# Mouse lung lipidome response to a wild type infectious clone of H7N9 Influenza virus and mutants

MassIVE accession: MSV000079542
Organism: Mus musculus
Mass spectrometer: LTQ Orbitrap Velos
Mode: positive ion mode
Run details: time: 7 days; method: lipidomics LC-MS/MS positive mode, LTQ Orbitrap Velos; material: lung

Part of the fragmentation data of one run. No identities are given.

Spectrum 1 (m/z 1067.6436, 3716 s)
787.3306	18
843.3946	89
899.4572	100
955.5197	90
1011.5817	16

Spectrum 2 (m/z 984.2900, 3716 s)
267.0181	31
267.9924	22
268.9980	7
281.0091	18
282.1123	19
283.0475	18
325.0434	11
341.1129	32
342.0518	12
343.0754	9
355.1339	47
356.0855	16
357.0505	42
371.1373	41
372.0574	29
373.1138	33
429.1324	44
430.0748	31
431.1087	33
433.3046	100
434.3429	22
445.0603	34
446.0704	29
447.1819	26
503.1969	12
504.0849	7
505.1248	14
521.1423	15
573.6394	6
657.8102	6
700.1930	9
787.7350	9
836.9955	7
873.5758	7
965.8842	20
966.8071	42

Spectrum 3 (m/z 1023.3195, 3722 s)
344.1617	14
348.3498	19
390.3917	20
430.1996	14
579.6375	14
580.4458	22
612.6644	16
622.2706	18
651.5024	14
694.8475	18
697.5780	15
698.9119	18
767.6260	21
774.4607	19
779.5323	15
835.7708	53
837.4683	29
839.6890	29
840.8446	49
842.1479	17
849.8494	16
851.7343	20
863.8573	14
877.7976	14
919.7948	14
936.9142	14
960.7327	23
962.2407	19
963.9199	64
964.9694	32
979.0148	23
992.1550	21
995.0669	16
1005.0310	65
1006.0292	100
1007.0420	29

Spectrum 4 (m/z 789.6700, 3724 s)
184.0179	100
184.9967	19
186.0756	5
770.7454	5
771.7302	12

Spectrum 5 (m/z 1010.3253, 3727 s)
112.0656	6
120.9662	8
253.2167	5
301.0365	6
313.2737	11
401.3559	6
415.2260	8
433.2327	100
434.2357	68
435.2334	11
541.5519	6
578.5210	8
787.3276	27
843.3942	70
889.6262	6
899.4578	58
955.5236	18

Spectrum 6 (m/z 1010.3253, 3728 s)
313.3311	3
433.2582	40
434.2239	22
435.2883	4
459.2820	3
899.5038	14
955.5994	100
956.5359	3
992.8198	6
993.8695	6

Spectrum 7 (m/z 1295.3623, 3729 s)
341.1308	32
355.0392	22
356.1661	20
357.0632	15
372.0858	8
387.0129	8
415.2198	6
416.0785	15
429.1790	47
430.1108	8
431.2778	9
445.1130	14
448.0366	7
491.3231	3
503.4300	8
579.3596	9
627.1180	6
651.4302	9
685.8599	11
809.9906	19
837.1771	10
908.3622	26
965.5428	13
1092.9010	6
1145.8696	6
1164.2211	6
1231.4437	14
1243.0861	5
1260.9238	100
1261.6555	72
1262.4368	12
1279.1165	11

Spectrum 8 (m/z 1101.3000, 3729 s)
269.0397	16
281.1668	9
341.9383	9
430.0890	30
477.3736	42
498.4421	9
503.0042	9
519.0903	10
607.3797	30
649.6859	8
653.3162	28
655.6846	33
712.2203	14
717.7235	25
759.7810	26
761.6981	15
804.5916	19
813.5275	15
846.4364	26
883.6373	46
907.8042	10
941.8627	23
986.1244	19
988.7870	17
996.8737	33
1002.0095	17
1006.9767	26
1020.2965	16
1025.0316	22
1027.6318	20
1038.0901	32
1045.7927	9
1057.9905	40
1066.3289	20
1083.1261	13
1084.0532	100

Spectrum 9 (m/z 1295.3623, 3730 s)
325.1382	5
341.0532	4
345.1606	3
355.1302	28
356.0287	5
371.0959	4
372.1329	2
415.2047	2
416.4816	4
429.1160	7
430.0811	6
443.3771	3
445.2167	9
446.2597	5
496.3469	4
503.2542	13
504.1724	10
520.2992	8
549.0795	3
563.2913	4
725.5089	4
835.7860	5
1121.0928	3
1244.4403	4
1259.5187	18
1260.4268	100
1279.1007	9

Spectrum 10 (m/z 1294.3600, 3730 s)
326.9720	18
340.9563	2
355.1244	19
359.0945	11
371.2003	8
429.2248	23
445.3491	13
502.5106	4
503.2049	22
651.2300	12
696.9788	10
722.9774	10
776.4320	4
906.7125	13
914.9520	11
954.6797	13
1021.4242	2
1023.8181	15
1027.4828	8
1065.4894	7
1091.0701	8
1206.3102	20
1234.2462	7
1234.9177	8
1242.5808	10
1256.6836	6
1258.0515	37
1259.2650	100

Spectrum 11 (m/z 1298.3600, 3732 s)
327.9340	8
355.0587	7
431.1807	10
445.1199	4
653.1754	18
1262.8058	63
1263.4955	100

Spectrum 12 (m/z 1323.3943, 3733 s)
281.0128	41
282.0136	8
283.0289	9
329.1155	6
341.0710	36
342.1929	9
343.1357	6
355.1060	37
356.0678	19
357.0632	27
371.1704	17
372.2053	18
374.2785	11
429.1400	24
430.0956	55
431.0858	18
445.1288	19
446.1938	3
447.7859	4
503.4218	10
505.1797	19
519.0107	4
577.1469	3
578.2317	3
668.7068	11
725.7250	9
983.9536	7
1259.2306	5
1261.1709	100
1294.1053	9

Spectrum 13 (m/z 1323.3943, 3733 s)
266.0304	5
281.2689	16
282.2403	26
296.1935	8
328.0405	5
341.0574	14
342.1473	6
355.1548	48
356.1371	32
369.2051	5
371.2739	14
429.0966	80
430.1130	29
431.0335	3
446.3787	3
502.9749	48
504.0611	49
504.8889	5
571.5341	7
651.3958	7
663.6058	4
948.0533	3
964.4718	8
1021.8914	6
1042.2585	6
1120.0402	12
1259.0360	4
1260.3777	100

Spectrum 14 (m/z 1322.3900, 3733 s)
267.2404	3
281.0802	17
324.8661	8
341.0439	38
354.2922	2
355.1122	66
359.0472	10
371.1628	22
401.1863	3
415.0753	21
429.1200	100
445.1752	18
503.1508	60
577.3081	4
651.1719	7
678.4929	3
794.8306	4
951.1302	3
956.8958	4
1006.0835	5
1119.1444	4
1242.6847	3
1258.0773	13
1259.4069	60
1260.0815	6
1264.8057	7
1278.5724	6
1304.2250	3

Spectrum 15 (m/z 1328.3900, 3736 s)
282.3422	33
327.9219	6
341.3027	33
343.0018	48
355.0707	17
356.2921	7
357.2167	41
358.0652	47
373.1130	24
417.1728	15
417.9944	21
429.1230	56
430.0909	47
431.0926	38
432.2070	54
434.1658	13
448.1005	16
449.4257	22
505.3521	59
507.2773	12
509.2081	20
522.0183	18
578.3317	13
593.8290	8
623.3473	6
727.9508	26
835.9545	21
1042.1671	26
1180.9165	14
1198.0022	17
1247.3220	16
1249.5115	10
1262.9435	19
1263.8845	38
1265.3314	100
1310.2834	69

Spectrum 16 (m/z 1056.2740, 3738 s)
223.0226	4
248.9423	5
251.0154	14
265.0659	5
266.9523	29
280.9857	38
281.9733	3
297.0629	7
325.0073	15
326.9822	3
341.0320	49
355.0435	90
371.0829	100
415.0555	3
429.0581	55
445.0714	72
503.0941	14
519.1476	30
592.9478	3
1038.3636	4

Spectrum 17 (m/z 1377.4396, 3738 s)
1012.9799	31
1317.3892	60
1319.5592	71
1332.4832	100
1345.3033	85

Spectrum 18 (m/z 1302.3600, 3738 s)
1266.9786	1
1302.3668	100

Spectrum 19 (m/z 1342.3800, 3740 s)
281.0190	14
313.1845	16
326.9512	21
341.1414	34
355.0480	9
356.1880	25
357.1743	7
428.9818	20
445.3508	18
503.1877	9
504.2148	8
600.2927	23
609.0643	37
638.0103	17
692.4019	51
701.0737	24
735.9717	27
760.8032	23
787.9120	42
811.8353	31
1056.5758	14
1071.6554	14
1098.0801	21
1107.9958	46
1120.4136	69
1158.5817	33
1195.3162	53
1256.0760	30
1276.6296	23
1282.6360	57
1296.4423	28
1308.0320	25
1310.4149	23
1324.1553	100
1326.4177	97
1327.5208	57

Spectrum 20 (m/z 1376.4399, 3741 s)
991.7805	72
1011.5555	22
1173.9041	36
1240.9023	39
1333.2798	27
1358.9812	100

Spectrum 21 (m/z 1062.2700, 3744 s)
267.0233	22
269.0689	15
283.0352	13
341.0126	16
343.1014	23
344.0967	16
345.1319	13
355.0488	26
356.1201	26
357.1089	51
358.1654	29
359.1365	35
371.0812	21
372.1709	22
373.1218	48
374.1939	27
375.0737	17
430.1382	15
431.1709	16
432.1602	25
433.1419	26
434.2482	12
445.1397	13
446.2451	20
447.2979	40
448.2566	19
449.2324	19
457.3363	17
459.2209	100
461.3425	32
462.3124	14
723.6014	33
725.6157	26
755.6936	13
1043.9581	37
1044.8950	16

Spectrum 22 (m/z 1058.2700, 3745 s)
248.9470	5
250.9708	14
267.0105	33
267.9957	14
269.0023	7
281.0652	49
282.1108	18
283.0820	4
300.1829	4
325.0312	15
326.0152	7
327.0609	4
340.9909	47
342.0085	24
343.0762	21
355.0630	98
356.0234	47
357.1134	41
371.0878	100
372.1366	46
373.1556	36
415.1328	6
429.1301	64
430.1006	26
431.1480	45
445.1731	66
446.1899	30
447.1405	36
503.2873	7
504.1781	8
505.3119	10
519.2209	18
520.3439	9
521.1534	9
595.2792	6
1023.5881	5

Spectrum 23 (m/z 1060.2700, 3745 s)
252.7473	27
267.0248	35
269.0246	40
281.0058	19
282.0236	28
283.0520	27
325.0378	17
326.9320	25
341.0281	27
342.0445	48
342.9883	33
344.0328	22
355.0544	76
355.9948	55
357.0712	96
358.1574	32
359.1819	16
371.1737	76
372.1534	52
373.1626	56
428.8967	24
430.2006	16
431.1921	54
432.3590	14
433.1394	17
445.1212	33
446.1636	42
447.1159	100
448.1754	33
449.2267	16
521.2214	16
575.7262	14
578.6839	15
604.5890	23
1042.2065	28
1043.0890	15

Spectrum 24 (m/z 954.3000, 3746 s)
94.0105	4
104.0104	5
113.8915	4
163.0598	6
209.8394	5
223.0627	12
237.0791	100
238.0792	20
239.0758	20
311.0993	6
347.4000	4
563.3073	4
601.3200	5
646.1770	4
688.8889	4

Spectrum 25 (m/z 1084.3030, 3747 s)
248.9042	8
250.9294	10
266.9437	21
281.0611	21
340.9819	26
355.0339	85
355.9226	7
371.0327	100
379.2469	5
429.1128	32
430.2256	6
437.3584	7
445.1313	43
461.2200	7
462.2324	8
493.0350	8
503.2842	5
504.2804	14
519.2798	22
565.0955	8
579.4741	8
607.5174	5
616.4500	6
627.7582	15
628.6921	7
691.6334	7
725.9156	6
801.4962	5
862.8870	8
863.7367	7
915.8110	10
989.3805	6
997.5330	5
1023.4116	5
1065.7699	54
1066.9526	29

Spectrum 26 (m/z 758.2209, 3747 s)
147.0659	6
149.0451	67
167.0556	16
184.0734	30
207.0322	3
209.0119	2
221.0846	42
223.0640	4
225.0432	32
239.0953	20
266.9995	3
281.0517	77
285.0101	15
295.1027	4
299.0623	100
326.9664	7
341.0185	47
344.9768	19
355.0704	46
359.0292	71
400.9855	4
415.0374	54
429.0894	15
460.9530	2
475.0036	5
503.1086	4

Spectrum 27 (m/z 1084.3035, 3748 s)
266.9907	32
281.0628	19
340.0921	22
341.1746	20
355.1333	100
356.1732	18
357.2210	33
371.1686	25
372.1218	20
373.2678	15
386.8535	17
445.1814	22
446.4265	23
452.4443	18
459.3152	48
461.2571	16
481.3291	33
519.1615	33
601.8638	19
603.6727	27
604.6855	49
637.5124	15
687.7156	25
698.3488	19
745.7263	19
802.9744	38
829.7512	26
835.9742	15
957.6602	18
1025.2413	16
1026.9326	19
1029.7375	25
1036.7435	29
1050.5961	17
1056.5712	19
1068.3304	65

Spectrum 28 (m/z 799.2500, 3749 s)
183.9942	100
184.9169	4
615.5815	6
616.6296	2
657.1169	4
657.7256	38
658.5925	22
739.5988	34
740.6167	15
755.6726	11
756.6036	6
770.3208	2
780.7761	4
781.7241	19

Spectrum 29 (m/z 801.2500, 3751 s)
183.9662	75
185.0327	7
617.7101	5
639.8285	2
659.6045	100
660.6730	85
678.6648	2
741.5697	6
742.5760	5
757.6194	13
758.5052	7
782.7687	11
783.7577	6

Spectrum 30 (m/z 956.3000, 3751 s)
237.0782	9
238.0799	5
382.7088	2
448.3499	2
463.9240	3
680.8839	2
787.3329	4
824.4418	3
843.3932	12
844.4006	18
846.3289	2
899.4556	46
900.4593	100
944.5628	3
